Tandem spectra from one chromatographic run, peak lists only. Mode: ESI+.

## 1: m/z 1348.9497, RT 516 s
414.3007  100; 432.3112  38; 339.2682  13; 450.3211  8; 321.2576  7; 201.1635  4; 158.0808  4; 215.1792  3; 175.1477  2; 238.1437  2; 189.1634  2; 161.1321  2; 149.1322  1; 252.1589  1; 243.2110  1; 147.1163  1

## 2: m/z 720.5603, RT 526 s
89.0610  100; 415.3126  58; 133.0881  57; 414.3091  39; 87.0453  36; 177.1152  17; 101.0612  13; 129.0931  10; 340.2794  10; 224.2413  9; 270.2480  8; 339.2748  7; 147.1040  6; 102.0691  6; 85.0661  6; 191.1311  6; 271.2512  6; 433.3231  6; 117.0927  5; 103.0769  5; 322.2675  5; 131.0725  4; 225.2449  4; 321.2643  4; 134.0918  4; 432.3188  4; 109.0771  4; 90.0645  4; 173.1199  3; 124.0824  3; 127.0773  3; 158.0834  3; 131.0905  3; 146.0961  3; 235.1580  2; 221.1413  2

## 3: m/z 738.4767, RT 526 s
89.0609  100; 133.0880  52; 87.0453  36; 101.0612  12; 177.1153  10; 102.0690  8; 147.1039  5; 117.0927  4; 129.0929  4; 90.0643  4; 85.0660  3; 134.0914  3; 127.0773  3; 103.0768  3; 124.0825  3; 131.0723  3; 109.0768  3; 175.0993  3; 173.1200  2; 191.1315  2; 113.0615  2; 88.0486  2; 131.1087  2; 115.0770  1; 87.0816  1; 131.0900  1; 146.0950  1; 83.0500  1; 221.1414  1

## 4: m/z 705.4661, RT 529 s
89.0609  100; 133.0880  58; 87.0453  35; 177.1153  14; 101.0612  14; 102.0690  7; 147.1040  7; 129.0930  6; 103.0769  5; 85.0659  5; 87.0634  5; 191.1314  4; 117.0928  4; 131.0722  4; 124.0825  4; 109.0769  3; 134.0914  3; 127.0774  3; 131.0905  3; 90.0643  3; 221.1423  2; 173.1205  2; 175.0996  2; 113.0614  2; 146.0964  2; 153.1041  2; 115.0773  2; 88.0485  2; 235.1573  2; 147.0903  1; 168.1096  1; 131.1082  1; 279.1846  1; 87.0814  1; 116.0842  1; 94.0712  1

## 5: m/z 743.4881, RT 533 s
89.0610  100; 133.0881  54; 87.0453  39; 177.1154  15; 101.0612  13; 102.0691  8; 129.0931  6; 147.1040  5; 90.0644  5; 87.0635  5; 117.0928  5; 131.0724  5; 134.0915  5; 85.0660  5; 103.0769  4; 124.0827  4; 191.1311  4; 127.0773  3; 173.1206  3; 109.0770  3; 146.0959  3; 221.1422  3; 175.0994  2; 115.0771  2; 88.0486  2; 131.1088  2; 168.1094  2; 131.0904  2; 178.1181  1; 235.1571  1; 113.0613  1; 87.0816  1; 83.0499  1; 145.0874  1; 175.1159  1; 279.1847  1

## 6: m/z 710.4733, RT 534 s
89.0609  100; 133.0880  58; 87.0453  37; 177.1152  19; 101.0612  16; 129.0930  10; 102.0690  8; 147.1040  7; 85.0660  6; 191.1311  6; 117.0928  5; 103.0769  5; 87.0635  5; 90.0643  5; 131.0723  4; 124.0825  4; 109.0769  4; 134.0915  4; 173.1205  4; 221.1426  3; 131.0905  3; 127.0773  3; 235.1584  3; 175.0995  2; 146.0960  2; 115.0772  2; 113.0616  2; 87.0816  2; 131.1086  2; 175.1177  2; 88.0487  2; 323.2132  2; 145.0883  1; 279.1853  1; 83.0504  1; 178.1183  1

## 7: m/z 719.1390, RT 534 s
89.0610  100; 133.0881  55; 87.0454  36; 101.0613  16; 177.1154  14; 129.0932  8; 102.0691  7; 103.0770  6; 147.1040  6; 87.0636  6; 85.0661  5; 117.0930  4; 191.1313  4; 131.0725  4; 173.1203  3; 109.0770  3; 127.0774  3; 124.0826  3; 131.0904  2; 90.0645  2; 175.0995  2; 221.1421  2; 87.0817  2; 131.1087  2; 146.0952  2; 83.0500  2; 113.0613  2; 115.0767  2; 235.1562  1; 134.0916  1; 145.0872  1; 153.1039  1; 143.1086  1; 323.2118  1; 127.0677  1; 107.0714  1

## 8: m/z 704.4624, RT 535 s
89.0610  100; 133.0881  51; 87.0453  37; 101.0612  15; 177.1153  12; 102.0690  9; 129.0930  7; 147.1040  6; 85.0660  5; 87.0635  5; 109.0770  4; 103.0769  4; 124.0826  4; 117.0928  4; 131.0725  4; 191.1310  3; 173.1203  3; 127.0773  3; 90.0645  3; 221.1426  2; 134.0915  2; 115.0771  2; 175.0995  2; 131.0905  2; 83.0503  2; 146.0957  2; 235.1577  1; 131.1086  1; 145.0872  1; 81.0709  1; 175.1159  1; 113.0606  1

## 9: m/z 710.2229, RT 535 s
89.0610  100; 133.0880  57; 87.0453  37; 177.1152  19; 101.0612  15; 129.0930  10; 102.0690  9; 147.1040  7; 85.0660  6; 87.0635  6; 191.1311  6; 109.0770  5; 103.0768  5; 117.0927  5; 124.0825  5; 131.0723  5; 173.1203  4; 127.0773  4; 131.0905  3; 235.1584  3; 221.1425  3; 146.0960  3; 134.0913  3; 90.0644  3; 153.1040  3; 175.0994  2; 113.0615  2; 83.0503  2; 115.0771  2; 145.0884  2; 131.1086  2; 87.0815  2; 168.1088  1; 279.1842  1; 323.2119  1; 367.2357  1

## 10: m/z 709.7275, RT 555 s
89.0609  100; 133.0880  54; 87.0453  37; 177.1153  18; 101.0612  17; 129.0930  10; 147.1039  8; 102.0691  7; 191.1311  6; 103.0769  6; 87.0636  6; 85.0660  6; 117.0928  4; 124.0826  4; 109.0769  4; 173.1203  4; 90.0644  4; 131.0724  4; 131.0904  4; 235.1588  3; 134.0913  3; 221.1422  3; 127.0773  3; 146.0960  3; 175.0993  2; 131.1086  2; 153.1040  2; 87.0818  2; 115.0773  2; 83.0503  2; 323.2121  2; 279.1855  1; 205.1466  1; 178.1178  1; 145.0875  1; 94.0711  1

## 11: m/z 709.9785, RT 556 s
89.0609  100; 133.0880  56; 87.0453  34; 101.0612  18; 177.1152  17; 129.0930  9; 102.0690  9; 147.1039  9; 85.0659  7; 87.0635  7; 191.1310  6; 103.0769  6; 131.0723  5; 117.0927  5; 90.0643  4; 109.0769  4; 221.1425  4; 173.1203  4; 127.0774  3; 235.1587  3; 131.0906  3; 124.0825  3; 134.0914  3; 175.0993  3; 115.0770  2; 87.0817  2; 81.0709  2; 279.1849  2; 131.1083  2; 161.1200  2; 153.1042  2; 146.0964  2; 83.0502  2; 178.1181  2; 94.0713  2; 205.1457  1

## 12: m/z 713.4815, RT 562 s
89.0609  100; 133.0880  58; 87.0453  37; 101.0612  19; 177.1153  15; 147.1040  10; 129.0930  8; 103.0769  7; 85.0660  7; 191.1312  7; 102.0690  5; 87.0635  5; 131.0723  4; 134.0914  4; 117.0928  4; 90.0643  4; 109.0769  4; 173.1201  4; 235.1583  3; 131.0903  3; 127.0774  3; 124.0825  3; 115.0771  2; 221.1427  2; 87.0817  2; 131.1084  2; 145.0883  2; 175.0990  2; 83.0504  2; 88.0487  2; 153.1042  2; 99.0821  2; 178.1190  2; 146.0963  2; 175.1176  2; 94.0714  1

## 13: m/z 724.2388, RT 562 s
89.0609  100; 133.0879  56; 87.0452  35; 101.0611  19; 177.1152  16; 147.1039  10; 129.0930  9; 103.0768  7; 102.0689  7; 191.1310  7; 85.0659  6; 87.0634  5; 117.0928  5; 109.0769  4; 173.1201  3; 235.1583  3; 131.0722  3; 221.1424  3; 90.0643  3; 131.0904  3; 124.0826  3; 127.0774  3; 134.0912  3; 115.0770  2; 87.0816  2; 175.1172  2; 143.1088  2; 131.1083  2; 83.0503  2; 205.1473  2; 175.0996  2; 145.0879  2; 153.1039  2; 293.2025  2; 138.0984  2; 94.0712  1

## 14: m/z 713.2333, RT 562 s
89.0610  100; 133.0881  54; 87.0453  36; 101.0612  19; 177.1153  16; 147.1040  9; 129.0931  9; 103.0769  7; 85.0660  6; 191.1311  6; 102.0691  6; 117.0927  5; 87.0636  5; 134.0915  4; 235.1583  4; 131.0723  4; 173.1203  3; 109.0769  3; 90.0645  3; 146.0963  3; 127.0774  2; 221.1431  2; 131.0904  2; 131.1086  2; 115.0771  2; 205.1471  2; 175.0993  2; 83.0502  2; 153.1043  2; 87.0815  2; 99.0818  2; 81.0710  2; 175.1173  2; 124.0820  2; 283.1796  1; 143.1080  1

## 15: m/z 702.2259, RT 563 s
89.0610  100; 133.0882  58; 87.0454  37; 101.0613  19; 177.1154  16; 147.1040  12; 129.0931  11; 191.1313  9; 85.0661  8; 103.0769  8; 102.0691  7; 109.0770  5; 87.0635  5; 117.0928  5; 131.0906  5; 131.0725  4; 173.1204  4; 134.0914  4; 90.0645  4; 235.1586  3; 124.0826  3; 127.0775  3; 131.1088  3; 221.1428  2; 153.1043  2; 81.0711  2; 87.0817  2; 175.0998  2; 249.1745  2; 279.1865  2; 146.0962  2; 205.1475  2; 83.0504  2; 94.0715  2; 115.0773  2; 138.0986  2

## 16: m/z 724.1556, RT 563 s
89.0609  100; 133.0880  59; 87.0453  36; 101.0612  21; 177.1152  17; 147.1039  11; 129.0930  10; 103.0769  8; 102.0690  8; 85.0660  8; 191.1311  8; 109.0769  5; 117.0927  5; 87.0635  5; 173.1201  4; 131.0723  4; 124.0826  4; 221.1423  3; 235.1584  3; 90.0644  3; 127.0773  3; 131.0905  3; 87.0818  2; 131.1089  2; 175.0992  2; 143.1089  2; 134.0915  2; 115.0771  2; 83.0502  2; 205.1470  2; 94.0715  2; 323.2128  2; 146.0960  2; 153.1039  2; 161.1200  1; 279.1863  1

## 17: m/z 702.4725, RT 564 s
89.0610  100; 133.0881  53; 87.0453  37; 101.0612  19; 177.1152  18; 147.1039  10; 129.0930  9; 103.0769  8; 85.0660  7; 191.1311  7; 87.0635  6; 102.0690  6; 109.0770  5; 117.0926  5; 173.1204  4; 90.0644  4; 131.0723  3; 221.1425  3; 124.0826  3; 134.0914  3; 235.1585  3; 131.0905  3; 205.1475  3; 131.1090  3; 127.0772  3; 87.0817  2; 143.1089  2; 115.0767  2; 145.0882  2; 175.0993  2; 83.0500  2; 146.0953  2; 113.0608  2; 138.0981  2; 88.0485  2; 178.1177  2

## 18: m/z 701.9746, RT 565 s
89.0610  100; 133.0880  55; 87.0453  36; 101.0612  21; 177.1153  18; 147.1039  12; 103.0769  11; 129.0930  11; 85.0660  8; 191.1312  8; 87.0634  8; 102.0689  7; 109.0770  5; 117.0926  5; 90.0643  4; 235.1587  4; 173.1201  4; 134.0914  4; 131.0721  3; 131.0904  3; 145.0882  3; 127.0772  3; 115.0768  3; 124.0824  3; 94.0713  3; 205.1475  3; 146.0959  3; 175.0992  2; 161.1191  2; 221.1416  2; 131.1081  2; 83.0503  2; 143.1089  2; 189.1152  2; 87.0813  2; 265.1677  1

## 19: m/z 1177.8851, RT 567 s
357.2784  100; 358.2818  51; 339.2679  6; 175.1475  3; 161.1324  3; 215.1794  3; 340.2714  3; 321.2574  3; 201.1632  3; 149.1321  3; 135.1164  3; 189.1638  2; 275.2021  2; 247.1693  2; 181.1219  2; 147.1163  2; 375.2901  2; 243.2100  2; 221.1534  2; 121.1010  2; 207.1379  2; 195.1391  2; 322.2621  1; 257.2263  1; 376.2954  1; 133.0858  1; 261.1851  1; 203.1801  1; 163.1481  1; 133.1016  1; 276.2039  1

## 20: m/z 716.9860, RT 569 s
89.0610  100; 133.0881  53; 87.0453  36; 101.0612  20; 177.1153  15; 147.1040  10; 129.0930  9; 103.0769  8; 85.0660  7; 191.1313  7; 102.0690  6; 87.0635  5; 109.0770  5; 117.0928  5; 90.0644  4; 131.0725  4; 235.1586  3; 173.1201  3; 134.0915  3; 127.0773  3; 221.1422  3; 131.0905  3; 131.1086  3; 124.0826  2; 83.0502  2; 115.0771  2; 87.0815  2; 205.1472  2; 143.1090  2; 175.0992  2; 138.0988  2; 161.1196  2; 145.0886  2; 323.2137  2; 116.0849  1; 88.0485  1

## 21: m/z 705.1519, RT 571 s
89.0610  100; 133.0881  58; 87.0453  32; 101.0612  23; 177.1153  16; 147.1040  14; 103.0769  11; 129.0930  9; 191.1310  9; 85.0660  7; 102.0691  6; 87.0635  6; 109.0770  5; 173.1203  4; 87.0817  4; 117.0927  3; 131.0725  3; 131.1088  3; 221.1424  3; 127.0773  3; 235.1584  3; 94.0715  3; 205.1478  3; 115.0771  3; 124.0826  2; 143.1091  2; 116.0846  2; 249.1735  2; 81.0709  2; 131.0905  2; 199.1284  2; 279.1850  2; 153.1037  2; 83.0502  2; 90.0639  2; 138.0977  2

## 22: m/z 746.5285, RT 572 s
131.0731  100; 103.0775  32; 89.0616  14; 131.0608  13; 117.0936  9; 133.0889  8; 87.0458  5; 103.0689  5; 175.1373  4; 189.1166  4; 85.0665  3; 115.0778  3; 101.0619  2; 89.0546  2; 177.1161  2; 247.1602  2; 233.1806  2; 176.1326  1; 117.0831  1; 305.2034  1; 219.1648  1; 99.0824  1

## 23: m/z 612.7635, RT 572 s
89.0607  100; 133.0876  48; 87.0450  33; 101.0608  27; 147.1035  17; 103.0765  13; 177.1147  13; 129.0925  10; 191.1304  9; 85.0657  8; 87.0632  7; 117.0925  6; 173.1196  5; 109.0766  5; 80.0553  5; 94.0711  5; 138.0981  4; 90.0639  4; 131.0903  4; 81.0707  4; 161.1185  4; 87.0812  3; 124.0820  3; 102.0687  3; 131.0709  3; 143.1081  3; 134.0905  3; 115.0765  3; 99.0811  3; 293.1984  3; 205.1459  3; 83.0498  3; 131.1077  3; 127.0767  2; 235.1577  2; 249.1733  2

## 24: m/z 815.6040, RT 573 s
369.2803  100; 387.2912  38; 337.2538  13; 319.2434  7; 89.0596  7; 227.1436  5; 133.0860  5; 213.1644  4; 241.1954  4; 357.2801  3; 199.1487  3; 159.1170  3; 227.1801  3; 209.1332  3; 115.0753  2; 87.0439  2; 101.0596  2; 259.1702  2; 145.1014  2; 351.3058  2; 147.1170  2; 215.1805  2; 275.2022  2; 405.3018  1; 135.1168  1; 161.1325  1; 201.1641  1; 177.1125  1; 261.1864  1; 95.0854  1; 211.1490  1; 185.1329  1; 355.2645  1; 119.0856  1

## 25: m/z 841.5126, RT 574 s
429.1938  100; 841.5142  81; 413.1993  78; 431.2094  56; 411.1866  48; 412.2014  29; 373.1666  28; 395.2943  17; 449.2191  17; 89.0590  14; 430.2114  14; 447.2050  13; 823.5009  11; 133.0850  10; 409.1705  9; 413.3047  9; 839.4952  9; 805.4882  7; 339.1606  6; 311.1297  5; 337.1458  5; 410.1857  4; 355.1564  4; 357.1716  4; 251.0573  4; 821.4853  4; 427.1797  4; 467.2282  4; 391.1738  3; 393.1870  3; 837.4824  3; 185.0098  3; 101.0590  3; 448.2211  3; 415.1763  2; 375.1820  2

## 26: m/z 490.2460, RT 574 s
429.1932  100; 373.1673  58; 413.1990  35; 411.1829  28; 447.2036  20; 174.9900  17; 391.1772  17; 431.2093  16; 185.0109  10; 156.9794  10; 449.2134  9; 337.1463  8; 355.1568  8; 339.1618  7; 89.0596  7; 409.1681  6; 203.0213  6; 393.1827  5; 357.1709  5; 73.0283  5; 251.0578  4; 335.1299  3; 219.0678  3; 299.1304  3; 72.0807  3; 133.0861  3; 367.1926  3; 401.1978  3; 327.1251  3; 81.0335  3; 467.2289  3; 365.1522  2; 84.0806  2; 333.1152  2; 387.1843  2; 199.0261  2

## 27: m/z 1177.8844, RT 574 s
357.2796  100; 358.2831  49; 339.2695  12; 375.2913  5; 340.2727  5; 321.2589  4; 215.1797  3; 221.1546  3; 195.1381  3; 243.2116  2; 135.1169  2; 376.2943  2; 786.5984  2; 247.1704  2; 175.1484  2; 161.1326  2; 322.2621  2; 275.2014  2; 229.1963  2; 261.1850  2; 189.1635  2; 149.1328  2; 121.1011  2; 357.2348  1; 181.1226  1; 147.1169  1; 785.5889  1; 235.1694  1; 163.1482  1; 768.5894  1; 201.1642  1; 216.1841  1; 187.1481  1; 203.1795  1

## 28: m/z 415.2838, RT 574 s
144.0649  100; 126.0543  32; 96.0438  32; 84.0438  16; 350.2694  12; 109.0278  5; 98.0594  5; 332.2587  4; 162.0756  4; 99.0434  4; 320.2588  3; 71.0486  3; 108.0437  3; 97.0278  3; 69.0693  2; 398.2913  2; 81.0329  2; 127.0383  2; 97.1005  2; 338.2695  2; 83.0849  2; 83.0486  2; 101.0227  2; 69.0330  2; 380.2806  2; 144.0850  1; 254.2478  1; 81.0693  1; 121.1005  1; 80.0489  1; 135.1163  1; 95.0849  1; 219.2106  1; 110.0230  1; 144.0910  1

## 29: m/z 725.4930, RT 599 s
89.0609  100; 176.1310  69; 133.0879  64; 220.1582  50; 177.1152  45; 87.0453  40; 264.1854  31; 132.1040  30; 85.1024  24; 117.0927  21; 102.0691  20; 308.2131  19; 221.1423  17; 124.0825  13; 199.1289  13; 114.0931  11; 88.0769  10; 146.0966  9; 155.1015  9; 99.1184  9; 370.2486  7; 352.2386  7; 414.2783  6; 131.0724  6; 260.7166  6; 194.1404  6; 326.2239  6; 458.3045  6; 353.2233  6; 238.1698  5; 115.0768  5; 243.1538  5; 129.0926  5; 396.2668  5; 114.0848  5; 113.1337  4

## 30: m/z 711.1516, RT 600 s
176.1312  100; 89.0609  94; 220.1583  75; 133.0880  60; 264.1855  50; 132.1039  45; 177.1152  45; 87.0453  44; 85.1024  41; 117.0927  30; 308.2129  28; 102.0691  24; 114.0931  22; 88.0769  17; 221.1423  15; 99.1182  13; 124.0826  11; 352.2398  9; 194.1422  9; 260.7184  9; 326.2232  8; 282.1971  8; 115.0771  8; 113.1341  8; 370.2508  7; 414.2795  7; 146.0962  7; 199.1298  6; 238.1689  6; 155.1013  6; 175.1365  6; 458.3063  6; 502.3325  6; 396.2676  5; 233.1798  5; 134.0918  5

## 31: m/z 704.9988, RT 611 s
89.0609  100; 133.0880  79; 177.1152  34; 87.0453  28; 199.1287  17; 102.0691  13; 103.0405  11; 221.1424  11; 155.1015  10; 124.0826  10; 117.0928  8; 131.0725  6; 134.0915  6; 146.0960  5; 90.0644  5; 309.1970  5; 175.0997  4; 243.1561  4; 353.2239  4; 115.0771  3; 178.1188  3; 563.5148  3; 397.2509  2; 175.1361  2; 265.1695  2; 176.1311  2; 283.1815  2; 101.0610  2; 103.0767  2; 219.1270  2; 239.1529  2; 272.1760  1; 371.2339  1; 220.1574  1; 415.2592  1; 264.1841  1

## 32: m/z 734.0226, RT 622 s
89.0609  100; 133.0880  78; 177.1153  33; 87.0453  30; 199.1288  21; 102.0690  17; 221.1424  14; 155.1016  12; 117.0928  11; 124.0825  9; 131.0723  6; 309.1970  5; 134.0914  5; 243.1559  5; 90.0643  5; 115.0771  4; 146.0961  4; 353.2240  4; 175.0995  4; 397.2517  4; 283.1808  4; 265.1695  4; 233.1794  3; 175.1360  3; 178.1188  3; 176.1314  2; 220.1587  2; 264.1855  2; 272.1777  2; 168.1096  2; 239.1533  2; 111.0744  2; 113.0613  1; 219.1267  1; 118.0962  1; 327.2080  1

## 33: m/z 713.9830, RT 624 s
89.0609  100; 133.0880  66; 177.1153  29; 87.0453  22; 188.1063  19; 144.0792  15; 166.0927  15; 283.1809  13; 221.1423  11; 232.1335  9; 117.0927  9; 210.1201  8; 176.1311  4; 102.0691  4; 124.0825  4; 481.2701  4; 131.0725  4; 393.2179  4; 220.1585  3; 90.0645  3; 239.1528  3; 134.0915  3; 437.2453  3; 309.1975  3; 435.2285  3; 265.1684  3; 175.0991  3; 155.1013  2; 115.0767  2; 178.1185  2; 327.2057  2; 347.1719  2; 621.4246  2; 264.1841  2; 505.3394  2; 233.1772  2

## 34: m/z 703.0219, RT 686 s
133.0880  100; 89.0609  93; 503.3161  11; 87.0453  10; 191.1309  9; 117.0927  7; 134.0913  7; 177.1153  6; 233.1789  4; 249.1739  3; 90.0644  3; 115.0770  3; 504.3184  3; 175.1358  3; 131.0725  3; 221.1422  2; 103.0769  2; 192.1338  1; 283.1793  1; 134.0792  1; 107.0715  1; 101.0608  1

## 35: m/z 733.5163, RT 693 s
89.0609  100; 133.0880  70; 177.1152  21; 87.0453  18; 117.0928  13; 221.1424  12; 134.0914  9; 90.0644  9; 548.3478  9; 102.0691  8; 199.1292  7; 155.1017  6; 547.3444  5; 175.1359  5; 115.0770  4; 124.0824  4; 131.0724  4; 233.1794  4; 178.1183  3; 283.1812  3; 265.1698  3; 103.0771  3; 175.0995  3; 353.2237  2; 118.0955  2; 327.2077  2; 309.1967  2; 146.0952  2; 243.1551  2; 239.1532  2; 397.2519  2; 113.0610  2; 147.1034  2; 97.0656  1; 234.1818  1; 291.2210  1

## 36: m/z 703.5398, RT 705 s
89.0615  100; 133.0888  65; 504.3228  18; 89.0546  16; 177.1163  14; 87.0458  13; 134.0924  12; 90.0650  12; 503.3192  11; 133.0762  8; 117.0935  5; 131.0731  5; 102.0697  5; 221.1441  4; 178.1198  3; 124.0835  3; 87.0391  2; 175.1008  2; 115.0778  2; 90.0579  2; 173.1575  2; 309.1993  2; 283.1818  2; 168.1107  2; 175.1373  2; 459.2922  1; 265.1722  1; 284.1872  1; 327.2108  1; 146.0975  1; 460.2961  1; 88.0492  1; 239.1545  1; 222.1469  1; 233.1799  1

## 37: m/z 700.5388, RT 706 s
117.0927  100; 173.1566  92; 89.0609  54; 105.0020  43; 115.1135  41; 233.1792  37; 175.1358  36; 133.0880  32; 115.0771  29; 87.0452  25; 101.0975  14; 99.0820  13; 97.1026  11; 177.1153  11; 459.2891  10; 291.2225  10; 97.0661  9; 102.0691  9; 231.2005  9; 83.0865  7; 159.1395  7; 157.1239  6; 85.1021  6; 81.0706  5; 537.4949  5; 349.2628  5; 407.3092  5; 177.0988  4; 249.2105  4; 103.0399  4; 101.0614  4; 221.1415  4; 98.0311  3; 497.5226  3

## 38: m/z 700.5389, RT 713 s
173.1566  100; 117.0927  93; 115.1135  43; 175.1358  37; 233.1792  30; 115.0771  26; 89.0609  26; 133.0881  19; 105.0020  18; 87.0453  16; 99.0819  11; 101.0975  11; 231.2003  10; 291.2221  9; 97.0661  9; 157.1248  6; 97.1026  6; 177.1152  6; 459.2879  5; 81.0710  5; 349.2656  5; 159.1403  4; 174.1599  4; 407.3091  4; 249.2088  4; 85.1021  4; 103.0403  3; 191.1670  3; 83.0864  3; 427.3112  3; 405.3277  2; 131.1077  2; 482.3758  2; 465.3495  2; 234.1813  2; 631.4222  2

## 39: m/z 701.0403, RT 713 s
117.0928  100; 173.1567  95; 115.1135  45; 233.1793  31; 175.1360  31; 115.0771  28; 89.0610  24; 87.0453  18; 101.0975  18; 133.0881  14; 99.0820  13; 105.0020  12; 231.1998  10; 174.1600  10; 97.0660  9; 291.2202  8; 234.1815  7; 118.0958  7; 97.1021  7; 157.1243  6; 349.2618  6; 81.0709  6; 159.1397  5; 407.3073  5; 249.2083  5; 633.4612  4; 176.1391  4; 116.1166  4; 103.0404  4; 83.0865  3; 277.2444  3; 368.0193  3; 102.0858  3

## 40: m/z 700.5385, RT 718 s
173.1564  100; 117.0926  90; 115.1134  42; 89.0608  38; 175.1358  33; 115.0770  29; 233.1789  27; 133.0878  25; 105.0019  19; 87.0452  19; 101.0975  13; 291.2222  10; 231.2000  8; 99.0816  7; 97.0657  7; 459.2863  6; 81.0707  6; 97.1024  6; 159.1403  6; 349.2627  5; 407.3057  5; 177.1134  5; 157.1239  5; 85.1019  4; 427.3128  4; 249.2110  4; 90.0643  3; 110.8789  3; 83.0866  3; 125.1031  3; 92.8974  3

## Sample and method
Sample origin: Burkholderia
Instrument: Orbitrap ID-X
Study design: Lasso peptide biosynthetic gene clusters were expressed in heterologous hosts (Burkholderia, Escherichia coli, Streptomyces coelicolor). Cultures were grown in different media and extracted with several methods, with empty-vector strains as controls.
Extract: XAD resin
Medium: 2S4G
Method: Orbitrap ID-X LC-MS/MS
Project: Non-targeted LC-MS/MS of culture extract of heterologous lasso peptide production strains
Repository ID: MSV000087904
